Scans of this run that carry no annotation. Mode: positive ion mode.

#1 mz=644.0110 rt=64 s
227.093 6
350.946 7
376.953 7
455.981 8
562.022 7
582.023 10
602.020 38
622.043 6
639.977 10
644.013 100

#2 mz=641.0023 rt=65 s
280.973 11
332.175 12
339.033 10
363.102 13
391.985 12
539.994 14
582.025 9
602.026 100
603.029 37
641.000 26

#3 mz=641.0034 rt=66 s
227.901 5
393.976 6
492.899 7
503.088 6
582.018 7
602.025 100
603.035 18
631.011 5

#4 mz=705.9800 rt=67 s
355.223 6
393.970 6
517.996 7
539.997 8
602.025 33
622.027 9
637.959 6
644.009 100
645.008 18
705.982 44

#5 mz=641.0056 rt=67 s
232.988 6
277.735 8
359.242 6
487.707 6
518.008 11
540.009 13
582.022 10
602.024 100
603.035 14
622.025 6

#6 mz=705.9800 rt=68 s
383.173 6
432.790 7
602.023 30
622.030 7
644.016 100
644.995 9
645.025 12
665.992 10
685.974 17
705.989 49

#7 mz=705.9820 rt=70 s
223.118 6
538.009 11
561.991 9
582.012 9
602.028 54
644.010 100
645.009 25
646.008 12
685.975 20
705.982 55

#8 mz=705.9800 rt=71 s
316.947 6
340.237 6
582.023 8
602.017 55
622.037 8
644.009 100
645.020 35
666.001 8
685.972 13
705.990 53

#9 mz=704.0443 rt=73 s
429.833 6
540.009 14
582.013 7
602.017 39
603.023 7
622.049 12
643.948 9
644.010 100
645.030 8
677.993 6

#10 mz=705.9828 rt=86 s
582.015 11
601.900 6
602.028 49
603.025 11
622.015 13
644.011 100
645.005 10
659.997 7
685.993 7
705.990 49

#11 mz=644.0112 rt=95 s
458.001 7
500.001 8
538.003 6
602.025 71
602.984 8
603.033 11
619.964 7
622.027 7
639.959 8
644.015 100

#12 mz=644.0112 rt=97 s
195.003 9
455.988 11
517.999 11
542.003 9
562.007 9
582.014 9
582.040 13
602.024 87
603.025 16
644.009 100

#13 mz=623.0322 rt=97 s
393.970 22
413.976 14
415.973 14
455.987 18
475.993 22
477.989 37
540.006 100
541.009 11
558.017 33
623.032 97

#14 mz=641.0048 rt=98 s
164.916 6
371.967 6
432.041 5
456.992 6
518.013 6
539.998 15
582.014 12
602.022 100
603.022 18
622.028 5

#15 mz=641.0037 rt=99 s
538.010 8
540.014 12
541.998 7
562.046 9
582.017 29
583.022 10
602.022 100
603.019 8
603.984 9
622.035 8

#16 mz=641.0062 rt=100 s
368.948 4
423.131 4
455.982 7
477.981 4
540.008 8
562.004 4
582.024 8
602.023 100
603.025 12
619.956 6

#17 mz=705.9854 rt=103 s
317.139 7
538.021 6
581.998 7
602.023 38
622.056 7
644.010 100
645.006 18
685.997 9
686.991 6
705.986 34

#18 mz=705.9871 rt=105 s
134.114 6
417.984 6
562.009 6
602.031 38
603.039 6
604.044 7
622.054 8
644.010 100
646.008 5
705.983 38

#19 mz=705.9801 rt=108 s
179.058 7
582.004 9
602.020 37
622.024 6
644.014 100
645.014 20
665.956 9
685.989 7
703.990 6
705.981 43

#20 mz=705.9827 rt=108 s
397.042 7
582.013 17
599.951 6
602.026 38
603.029 8
623.022 6
644.013 100
645.010 21
685.975 13
705.981 59

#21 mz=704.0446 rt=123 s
391.934 5
535.556 5
581.966 5
582.018 10
602.015 30
643.937 5
644.011 100
645.001 20
665.982 5
685.978 12

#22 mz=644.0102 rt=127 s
287.957 9
354.028 9
393.969 8
455.995 8
518.002 7
542.023 9
582.023 13
602.020 100
603.039 9
644.017 73

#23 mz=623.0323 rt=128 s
331.953 13
393.970 23
413.976 14
415.972 13
455.988 19
475.993 20
477.990 41
540.005 100
558.016 31
623.032 97

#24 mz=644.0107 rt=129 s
309.993 9
562.002 9
582.004 12
599.956 7
602.028 71
603.031 14
623.007 10
637.955 9
641.001 9
644.014 100

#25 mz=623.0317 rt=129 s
331.953 13
393.970 18
413.977 16
455.987 19
475.994 23
477.990 39
540.006 98
541.010 13
558.018 34
623.033 100

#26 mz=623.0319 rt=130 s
393.970 18
413.976 12
415.970 11
455.988 19
475.993 19
477.989 36
540.006 91
541.009 12
558.016 31
623.032 100

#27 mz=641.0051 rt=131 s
129.044 5
269.969 5
287.948 5
320.994 5
381.133 5
455.999 6
582.012 10
583.026 5
602.024 100
603.021 8

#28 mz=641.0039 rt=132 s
288.989 4
455.979 7
540.011 8
582.026 15
583.033 5
602.023 100
603.016 8
622.031 12
637.976 6
641.005 10

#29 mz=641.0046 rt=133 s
309.959 5
321.962 4
331.208 4
372.963 5
413.968 5
520.007 6
582.020 9
602.023 100
603.024 20
637.976 8

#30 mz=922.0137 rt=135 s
175.008 6
296.981 5
301.073 28
498.558 6
582.170 5
622.022 5
644.015 12
677.976 5
773.962 5
922.021 100

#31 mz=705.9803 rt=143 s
144.000 8
191.956 6
329.021 6
356.819 7
602.022 45
622.036 9
644.009 100
645.015 21
646.007 9
705.983 81

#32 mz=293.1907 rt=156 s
101.028 5
102.091 28
117.072 5
123.116 22
145.048 28
162.075 7
195.146 5
202.108 100
203.114 17
284.194 6

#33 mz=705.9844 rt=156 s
517.240 7
602.020 33
603.018 11
622.030 7
643.950 7
644.010 100
645.014 9
659.954 7
685.970 19
705.978 49

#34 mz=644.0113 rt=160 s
231.099 9
393.976 10
538.025 10
562.003 12
582.013 18
602.027 82
603.027 29
637.981 14
639.971 16
644.013 100

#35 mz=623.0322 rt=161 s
393.970 20
413.977 14
415.971 14
455.988 18
475.994 20
477.988 40
540.007 100
541.008 12
558.018 32
623.032 96

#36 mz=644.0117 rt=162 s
109.101 7
183.009 8
225.997 7
455.986 12
518.007 14
582.017 13
602.022 100
603.018 7
637.963 12
644.009 69

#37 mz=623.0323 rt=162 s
393.969 20
413.974 13
415.971 12
455.985 18
475.993 23
477.989 35
540.005 91
541.008 12
558.016 31
623.032 100

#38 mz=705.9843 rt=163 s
148.027 8
149.042 7
312.062 8
602.021 20
602.790 6
622.022 13
644.011 100
645.007 29
660.000 8
705.986 45

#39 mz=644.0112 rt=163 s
155.012 9
456.986 11
562.016 11
582.032 15
595.999 10
602.023 100
603.021 18
637.972 13
639.973 10
644.013 90

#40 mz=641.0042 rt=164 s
137.058 5
336.967 5
457.071 5
518.011 8
562.017 4
578.188 4
582.018 7
602.021 100
603.036 9
637.978 4

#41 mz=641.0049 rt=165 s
123.994 5
235.125 4
335.025 5
518.010 7
582.017 10
602.028 100
603.021 15
623.280 4
631.020 5
641.000 17

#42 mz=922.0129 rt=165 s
301.121 5
301.149 6
303.108 6
385.142 4
390.898 4
577.286 5
622.035 13
644.018 5
677.980 7
922.011 100

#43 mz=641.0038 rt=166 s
457.969 5
467.002 5
517.999 11
540.006 7
558.068 5
582.013 9
601.957 7
602.024 100
603.020 24
640.995 17

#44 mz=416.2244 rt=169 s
99.043 9
102.089 6
123.116 12
159.066 27
202.106 33
203.111 7
216.123 100
217.121 12
242.143 7
416.229 13

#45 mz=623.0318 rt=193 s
393.971 20
413.975 13
415.973 12
455.987 18
475.993 19
477.988 39
540.005 99
541.007 12
558.016 31
623.032 100

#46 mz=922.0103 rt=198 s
161.017 6
203.067 13
417.019 5
551.200 8
577.671 5
622.029 6
748.133 8
765.900 7
790.001 5
922.014 100

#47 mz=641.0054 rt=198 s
225.108 17
233.069 23
343.006 16
395.096 16
395.149 19
482.098 19
551.181 20
602.024 100
603.024 19
641.007 35

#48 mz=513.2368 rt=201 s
197.047 8
207.091 7
215.059 15
233.069 100
234.074 8
251.080 34
252.081 3
355.143 19
356.146 4
373.153 20

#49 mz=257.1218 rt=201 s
95.087 9
141.090 36
179.061 7
189.079 32
197.046 10
207.091 33
215.056 18
233.070 100
234.070 15
251.081 36

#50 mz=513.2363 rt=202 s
197.050 11
198.053 10
207.073 8
216.998 7
233.069 100
234.072 10
251.081 33
345.110 11
355.142 10
373.148 14

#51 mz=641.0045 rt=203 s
330.961 7
332.215 6
477.971 6
540.013 11
582.021 16
602.024 100
603.027 15
604.016 8
622.016 7
641.011 16

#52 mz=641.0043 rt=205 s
229.086 9
281.125 6
307.998 6
396.135 6
474.979 6
518.001 6
582.019 12
602.022 100
603.019 23
637.974 13

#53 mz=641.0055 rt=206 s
337.201 8
338.216 7
370.172 7
518.008 7
582.017 15
582.990 7
602.026 100
603.017 23
622.044 7
641.000 22

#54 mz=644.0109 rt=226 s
129.096 10
152.070 8
300.111 8
393.971 8
518.010 14
562.009 11
582.011 22
602.019 89
603.019 13
644.009 100

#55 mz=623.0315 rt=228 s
393.969 21
413.976 13
415.971 15
455.987 22
475.994 23
477.988 39
540.006 95
541.009 12
558.017 30
623.032 100

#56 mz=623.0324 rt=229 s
393.970 23
413.976 14
415.970 13
455.988 19
475.994 22
477.989 39
540.006 100
541.009 13
558.016 34
623.032 94

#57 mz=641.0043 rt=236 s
173.132 6
249.118 8
294.144 7
329.110 6
457.975 6
517.993 9
540.003 6
601.961 13
602.021 100
603.033 20

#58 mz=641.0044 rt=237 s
115.055 6
278.091 8
337.210 7
376.847 6
490.510 6
540.011 10
582.019 20
583.065 8
602.020 100
603.025 23

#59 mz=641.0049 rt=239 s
360.975 7
455.979 8
470.180 7
540.013 8
601.945 8
602.024 100
602.949 7
603.034 17
622.014 9
637.977 13

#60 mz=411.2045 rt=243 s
177.041 3
179.061 3
225.078 11
243.090 29
261.100 100
262.104 10
263.103 4
279.110 5
284.116 3

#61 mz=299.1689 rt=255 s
141.127 57
169.121 18
189.079 6
207.091 12
219.091 7
225.080 12
243.089 19
261.100 100
262.103 13
279.112 10

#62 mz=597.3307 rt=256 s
225.078 7
243.090 17
261.100 100
262.105 9
279.111 8
411.204 45
412.208 10
429.215 17
430.218 3

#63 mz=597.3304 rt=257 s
225.083 6
231.094 10
243.098 11
259.081 6
261.102 100
284.104 6
310.121 7
411.210 15
412.215 7
429.218 7

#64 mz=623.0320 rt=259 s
393.970 22
413.976 14
415.972 16
455.988 20
475.993 24
477.989 40
540.006 100
541.008 13
558.016 34
623.032 91

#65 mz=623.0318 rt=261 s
393.970 22
413.977 14
415.972 15
455.987 22
475.993 22
477.988 39
540.005 100
541.007 13
558.017 38
623.032 99

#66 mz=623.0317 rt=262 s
393.970 19
413.977 13
415.972 11
455.987 18
475.992 22
477.989 37
540.006 100
541.010 11
558.017 32
623.032 90

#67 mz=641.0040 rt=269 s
184.072 19
384.179 17
410.828 14
433.186 24
451.195 44
540.004 21
549.254 15
601.930 16
602.023 100
641.003 20

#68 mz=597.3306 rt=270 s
225.079 7
235.120 4
243.089 13
261.100 100
262.103 11
279.111 33
411.205 35
412.208 8
429.214 28
430.219 8

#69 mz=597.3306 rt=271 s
235.125 4
243.092 11
261.099 100
262.104 10
279.110 34
280.116 7
411.206 29
412.206 8
429.219 27
430.217 6

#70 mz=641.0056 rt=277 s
176.115 9
193.077 9
240.069 8
320.991 10
503.948 9
582.018 9
602.025 100
603.020 14
619.982 8
641.012 33

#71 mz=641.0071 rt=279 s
227.047 7
290.015 7
392.009 8
414.765 7
540.001 11
581.002 7
602.025 100
603.021 21
604.044 7
641.015 11

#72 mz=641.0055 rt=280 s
250.931 12
277.177 12
337.998 15
385.241 12
455.960 12
500.000 13
582.015 12
602.023 100
603.017 33
640.998 18

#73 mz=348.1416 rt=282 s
97.054 4
191.034 4
202.109 7
211.000 5
219.012 4
233.150 4
251.126 4
259.085 5
338.940 4
348.144 100

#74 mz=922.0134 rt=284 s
121.099 5
223.096 5
251.155 5
259.104 5
433.163 7
644.003 12
733.635 5
789.997 8
922.014 100

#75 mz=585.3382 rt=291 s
123.116 27
127.118 10
159.063 11
202.107 13
216.123 100
298.204 14
324.216 20
371.213 46
372.216 22
558.019 11

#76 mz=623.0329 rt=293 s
393.970 22
413.976 17
415.972 14
455.988 23
475.993 24
477.990 39
540.006 100
541.011 13
558.017 30
623.032 88

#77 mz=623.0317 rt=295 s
393.970 28
413.975 13
415.972 15
455.987 20
475.994 21
477.989 39
540.007 100
541.009 11
558.019 32
623.033 99

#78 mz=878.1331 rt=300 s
257.114 100
258.119 15
259.114 7
260.148 6
261.015 6
261.187 8
352.906 7
544.971 5
644.019 13
645.372 5

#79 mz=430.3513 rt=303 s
97.102 6
144.100 23
149.136 10
233.226 9
251.237 14
283.187 7
297.206 6
353.268 56
354.272 12
430.350 100

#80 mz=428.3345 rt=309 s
133.065 100
135.115 9
144.101 9
202.105 8
221.222 10
239.240 17
249.227 9
251.197 7
331.221 9
428.329 15

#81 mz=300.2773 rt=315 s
140.142 100
141.144 18
200.116 9
209.145 17
235.163 19
263.737 13
264.227 12
282.315 17
297.250 8
298.308 13

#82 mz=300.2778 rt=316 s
140.142 100
141.145 14
209.150 22
210.152 6
235.168 11
237.059 6
257.252 10
282.311 28
283.319 9
298.340 6

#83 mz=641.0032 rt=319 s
233.114 15
361.028 20
431.103 20
504.872 19
540.013 18
602.022 100
602.242 17
603.014 24
639.431 14

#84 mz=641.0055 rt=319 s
178.027 14
184.074 24
335.259 36
393.015 15
491.943 12
518.004 21
539.986 13
602.024 100
603.024 29
625.448 14

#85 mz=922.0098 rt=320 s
253.103 5
268.059 5
301.092 6
301.175 5
317.164 5
335.272 5
444.846 6
503.810 7
790.013 11
922.007 100

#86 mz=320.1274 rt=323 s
121.029 34
149.059 100
150.061 16
167.071 8
202.109 4
241.045 11
259.047 47
287.078 11
315.111 25
316.115 5

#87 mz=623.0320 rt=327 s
393.971 21
413.977 15
415.972 14
455.987 19
475.993 19
477.988 38
540.006 100
541.010 12
558.017 34
623.033 86

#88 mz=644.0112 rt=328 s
145.103 7
195.004 7
265.005 8
283.019 100
286.988 19
361.260 8
362.272 8
437.193 7
602.028 11
644.018 32

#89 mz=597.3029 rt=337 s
95.085 7
98.984 10
155.009 15
173.021 8
184.073 7
263.240 11
335.071 7
337.207 5
337.272 100
338.274 41

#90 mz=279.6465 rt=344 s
104.109 18
124.999 21
149.007 8
181.025 28
184.073 100
190.963 6
216.978 33
228.973 6
240.097 66
241.102 7

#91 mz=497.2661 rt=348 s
120.967 3
195.002 17
337.206 5
337.275 31
359.251 4
377.261 7
439.221 16
457.231 100
458.236 6
473.196 20

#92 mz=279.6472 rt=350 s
104.105 21
112.990 19
149.010 14
184.072 100
190.960 31
216.977 31
228.979 29
240.100 22
246.986 16
254.991 14

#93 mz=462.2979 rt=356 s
107.084 8
109.090 6
133.105 6
155.010 12
290.284 100
291.290 19
308.296 52
309.299 9
388.256 15
462.295 10

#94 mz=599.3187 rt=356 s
109.100 7
153.048 4
155.012 12
173.022 4
263.231 4
265.250 6
335.070 5
337.194 4
339.288 100
340.292 20

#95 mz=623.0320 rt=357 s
393.969 22
413.976 17
415.973 17
455.986 19
475.992 24
477.987 41
540.006 100
541.008 17
558.017 36
623.031 93

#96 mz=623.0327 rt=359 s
331.953 12
393.970 21
413.977 15
415.971 12
455.987 19
475.994 24
477.988 38
540.005 100
558.016 30
623.032 94

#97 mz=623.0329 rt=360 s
331.952 12
393.970 21
413.977 14
415.970 15
455.986 18
475.992 26
477.990 39
540.006 95
558.015 33
623.031 100

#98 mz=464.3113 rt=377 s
98.984 13
105.068 7
155.012 7
192.100 7
198.057 8
292.298 100
293.304 30
310.311 23
311.309 8
390.277 15

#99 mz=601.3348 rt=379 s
95.085 3
98.984 6
155.010 20
173.021 3
267.267 3
317.066 3
335.074 3
341.304 100
342.308 22
343.309 3

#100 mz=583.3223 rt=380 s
95.087 6
97.096 6
98.986 15
130.067 5
155.010 100
167.175 5
341.299 19
342.309 5
429.317 6
558.024 6

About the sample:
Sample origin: Trachymyrmex septentrionalis
Instrument: maXis
Method: C18 reverse phase, ESI positive, maXis Q-TOF
Extract: dichloromethane-methanol 2:1
Material: ants
Data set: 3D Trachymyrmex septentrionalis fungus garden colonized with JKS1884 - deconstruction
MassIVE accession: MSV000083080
